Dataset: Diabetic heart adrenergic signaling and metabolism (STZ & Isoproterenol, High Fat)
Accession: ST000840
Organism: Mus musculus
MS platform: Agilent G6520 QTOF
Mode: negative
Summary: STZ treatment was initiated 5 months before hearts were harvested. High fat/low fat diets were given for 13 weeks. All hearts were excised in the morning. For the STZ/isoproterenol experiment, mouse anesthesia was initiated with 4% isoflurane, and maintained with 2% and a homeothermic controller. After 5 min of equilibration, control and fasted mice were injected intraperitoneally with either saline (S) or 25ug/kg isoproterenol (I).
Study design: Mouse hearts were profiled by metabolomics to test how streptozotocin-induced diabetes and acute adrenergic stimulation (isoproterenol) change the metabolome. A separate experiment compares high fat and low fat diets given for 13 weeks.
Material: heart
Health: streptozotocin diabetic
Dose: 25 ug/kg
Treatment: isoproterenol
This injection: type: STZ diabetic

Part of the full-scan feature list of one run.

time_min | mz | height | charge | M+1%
27.12 | 593.280 | 4.1e3 | 1 | 35
27.12 | 480.951 | 2.2e3 | - | -
27.12 | 447.259 | 1.1e3 | - | -
27.12 | 1123.011 | 8.8e2 | - | -
27.12 | 984.339 | 8.4e2 | - | -
27.13 | 581.324 | 9.7e2 | - | -
27.13 | 289.044 | 9.6e2 | - | -
27.15 | 998.232 | 8.4e2 | - | -
27.17 | 530.946 | 1.1e3 | - | -
27.20 | 522.089 | 2.4e3 | - | -
27.20 | 309.157 | 1.5e3 | - | -
27.20 | 277.203 | 1.4e3 | - | -
27.20 | 523.080 | 1.1e3 | - | -
27.20 | 563.039 | 8.5e2 | - | -
27.22 | 622.296 | 1.2e3 | - | -
27.22 | 697.279 | 8.9e2 | - | -
27.23 | 227.189 | 3.7e3 | 1 | 19
27.23 | 329.232 | 1.2e3 | - | -
27.23 | 383.051 | 9.5e2 | - | -
27.23 | 644.933 | 8.8e2 | - | -
27.25 | 353.182 | 9.3e2 | - | -
27.27 | 194.896 | 2.3e3 | - | -
27.27 | 639.318 | 2.1e3 | 1 | 44
27.27 | 297.137 | 1.3e3 | - | -
27.27 | 279.150 | 9.7e2 | - | -
27.28 | 303.218 | 1.9e3 | - | -
27.28 | 485.241 | 9.5e2 | - | -
27.30 | 311.153 | 3.9e3 | - | -
27.30 | 565.038 | 9.2e2 | - | -
27.32 | 293.165 | 4.7e3 | 1 | 19
27.32 | 327.217 | 3.3e3 | 1 | 28
27.32 | 359.101 | 2.5e3 | 1 | 34
27.32 | 971.472 | 1.4e3 | - | -
27.33 | 241.204 | 3.2e3 | - | -
27.35 | 312.891 | 1.1e3 | - | -
27.35 | 628.304 | 8.5e2 | 1 | 57
27.37 | 325.169 | 4.5e3 | 1 | 20
27.37 | 972.472 | 1.1e3 | - | -
27.37 | 349.188 | 1.0e3 | - | -
27.38 | 543.078 | 3.6e3 | 1 | 51
27.38 | 329.236 | 1.4e3 | - | -
27.38 | 938.962 | 9.2e2 | - | -
27.40 | 524.259 | 2.1e3 | 1 | 37
27.40 | 599.292 | 1.5e3 | - | -
27.40 | 337.189 | 1.3e3 | - | -
27.40 | 463.095 | 8.8e2 | - | -
27.42 | 579.054 | 3.0e3 | 1 | 39
27.42 | 427.120 | 1.8e3 | 1 | 38
27.42 | 307.180 | 1.5e3 | - | -
27.42 | 971.470 | 1.5e3 | - | -
27.42 | 595.102 | 9.4e2 | - | -
27.42 | 381.211 | 9.0e2 | - | -
27.43 | 409.218 | 3.1e3 | 1 | 26
27.43 | 487.063 | 2.0e3 | - | -
27.43 | 339.184 | 1.7e3 | 1 | 33
27.43 | 593.106 | 1.7e3 | - | -
27.43 | 485.063 | 1.6e3 | 1 | 47
27.43 | 596.296 | 1.2e3 | - | -
27.43 | 569.072 | 9.3e2 | - | -
27.45 | 603.936 | 1.5e3 | - | -
27.45 | 485.234 | 9.7e2 | - | -
27.46 | 556.304 | 1.3e3 | - | -
27.46 | 435.247 | 8.5e2 | - | -
27.48 | 595.294 | 3.0e3 | - | -
27.50 | 269.234 | 1.6e3 | - | -
27.50 | 351.202 | 1.2e3 | - | -
27.50 | 325.012 | 1.0e3 | - | -
27.51 | 557.434 | 1.5e3 | - | -
27.53 | 321.193 | 1.5e3 | - | -
27.53 | 257.911 | 1.4e3 | - | -
27.53 | 289.046 | 9.3e2 | - | -
27.55 | 433.275 | 1.3e3 | - | -
27.55 | 395.234 | 1.0e3 | - | -
27.55 | 466.108 | 9.6e2 | - | -
27.60 | 311.153 | 1.0e3 | - | -
27.60 | 966.480 | 8.6e2 | - | -
27.60 | 765.511 | 8.3e2 | - | -
27.61 | 909.513 | 2.6e3 | - | -
27.61 | 289.042 | 1.1e3 | - | -
27.65 | 262.992 | 1.4e3 | - | -
27.65 | 653.069 | 1.3e3 | 1 | 51
27.66 | 407.260 | 9.5e2 | - | -
27.70 | 247.030 | 9.0e2 | - | -
27.73 | 461.233 | 4.5e3 | - | -
27.73 | 194.897 | 2.9e3 | - | -
27.73 | 325.014 | 1.1e3 | - | -
27.73 | 210.919 | 9.5e2 | - | -
27.75 | 559.449 | 1.6e3 | 1 | 49
27.75 | 910.517 | 1.6e3 | - | -
27.75 | 480.157 | 1.5e3 | - | -
27.76 | 945.469 | 1.5e3 | - | -
27.76 | 481.158 | 9.3e2 | - | -
27.78 | 293.165 | 9.7e2 | - | -
27.80 | 773.486 | 1.3e3 | - | -
27.80 | 693.944 | 9.0e2 | - | -
27.81 | 479.154 | 3.9e3 | - | -
27.81 | 461.732 | 2.4e3 | - | -
27.81 | 584.333 | 9.8e2 | - | -
27.83 | 393.224 | 2.8e3 | 1 | 26
27.83 | 369.215 | 9.7e2 | - | -
27.85 | 713.158 | 4.5e3 | 1 | 56
27.85 | 592.843 | 9.1e2 | - | -
27.86 | 660.174 | 1.2e3 | - | -
27.88 | 765.503 | 1.1e3 | - | -
27.90 | 369.219 | 1.0e3 | - | -
27.90 | 227.188 | 9.9e2 | - | -
27.90 | 407.256 | 8.8e2 | - | -
27.91 | 262.993 | 1.2e3 | - | -
27.91 | 761.497 | 9.4e2 | - | -
27.91 | 946.465 | 9.2e2 | - | -
27.93 | 480.287 | 1.0e3 | 1 | 45
27.96 | 784.463 | 8.9e2 | - | -
27.98 | 519.088 | 2.6e3 | - | -
28.00 | 134.885 | 1.2e3 | - | -
28.00 | 989.488 | 9.5e2 | - | -
28.03 | 775.121 | 1.7e3 | 1 | 53
28.03 | 575.100 | 9.0e2 | - | -
28.05 | 889.527 | 2.5e3 | - | -
28.05 | 577.112 | 1.3e3 | - | -
28.05 | 579.112 | 9.9e2 | - | -
28.08 | 820.516 | 1.1e3 | - | -
28.10 | 773.124 | 2.7e3 | - | -
28.10 | 369.223 | 9.3e2 | - | -
28.10 | 443.226 | 8.4e2 | - | -
28.13 | 539.119 | 9.0e2 | 1 | 56
28.14 | 774.124 | 1.5e3 | - | -
28.14 | 482.234 | 1.4e3 | - | -
28.14 | 575.093 | 1.0e3 | 1 | 50
28.16 | 194.901 | 1.5e3 | - | -
28.16 | 946.474 | 8.4e2 | - | -
28.19 | 367.226 | 2.0e3 | 1 | 35
28.19 | 967.510 | 1.8e3 | - | -
28.19 | 591.143 | 1.1e3 | 1 | 30
28.21 | 589.145 | 1.5e3 | - | -
28.21 | 623.324 | 1.3e3 | 1 | 43
28.23 | 944.477 | 1.4e3 | - | -
28.23 | 260.907 | 8.8e2 | - | -
28.23 | 275.092 | 8.7e2 | - | -
28.26 | 590.146 | 1.1e3 | - | -
28.26 | 289.044 | 9.7e2 | - | -
28.28 | 553.171 | 1.3e3 | 1 | 43
28.28 | 285.083 | 8.9e2 | - | -
28.29 | 282.237 | 9.3e2 | - | -
28.31 | 907.498 | 3.2e3 | 1 | 58
28.31 | 332.254 | 1.3e3 | - | -
28.31 | 968.515 | 9.5e2 | - | -
28.33 | 644.477 | 1.4e3 | - | -
28.33 | 914.536 | 8.8e2 | - | -
28.34 | 465.107 | 1.5e3 | - | -
28.34 | 890.521 | 8.6e2 | - | -
28.36 | 369.223 | 8.3e2 | - | -
28.38 | 846.484 | 8.7e2 | - | -
28.39 | 392.271 | 8.9e2 | - | -
28.43 | 463.125 | 1.1e3 | - | -
28.46 | 943.475 | 2.3e3 | - | -
28.46 | 391.270 | 2.3e3 | - | -
28.48 | 645.479 | 8.3e2 | - | -
28.49 | 846.507 | 8.3e2 | - | -
28.51 | 833.556 | 1.1e3 | - | -
28.56 | 765.505 | 1.5e3 | 1 | 41
28.58 | 791.550 | 1.6e3 | - | -
28.59 | 593.342 | 9.3e2 | - | -
28.61 | 331.251 | 4.7e3 | 1 | 30
28.61 | 248.960 | 1.4e3 | - | -
28.63 | 820.539 | 1.4e3 | 1 | 46
28.64 | 926.490 | 1.0e3 | - | -
28.64 | 968.518 | 9.3e2 | - | -
28.64 | 120.030 | 8.4e2 | - | -
28.66 | 1187.701 | 9.8e2 | - | -
28.68 | 938.967 | 1.0e3 | - | -
28.71 | 696.149 | 2.1e3 | - | -
28.73 | 659.174 | 4.2e3 | 1 | 64
28.73 | 965.478 | 1.2e3 | - | -
28.73 | 792.555 | 1.1e3 | - | -
28.74 | 923.474 | 2.8e3 | - | -
28.74 | 846.486 | 9.9e2 | - | -
28.76 | 695.148 | 3.6e3 | - | -
28.76 | 1185.693 | 2.7e3 | - | -
28.76 | 697.147 | 2.6e3 | 1 | 42
28.76 | 791.541 | 1.8e3 | - | -
28.76 | 462.237 | 1.2e3 | - | -
28.77 | 461.234 | 1.8e3 | - | -
28.77 | 285.087 | 1.2e3 | - | -
28.79 | 674.227 | 9.6e2 | - | -
28.79 | 462.244 | 9.3e2 | - | -
28.81 | 406.138 | 1.3e3 | - | -
28.81 | 389.289 | 8.9e2 | - | -
28.82 | 924.477 | 1.5e3 | - | -
28.82 | 872.495 | 9.0e2 | - | -
28.82 | 853.242 | 8.6e2 | - | -
28.87 | 821.535 | 8.7e2 | - | -
28.87 | 616.346 | 8.6e2 | - | -
28.89 | 1186.697 | 2.1e3 | - | -
28.89 | 262.992 | 1.2e3 | - | -
28.91 | 211.068 | 1.4e3 | - | -
28.92 | 673.226 | 1.4e3 | - | -
28.92 | 897.560 | 8.5e2 | - | -
28.94 | 709.201 | 1.4e3 | 1 | 66
28.94 | 673.446 | 8.9e2 | - | -
28.94 | 789.956 | 8.4e2 | - | -
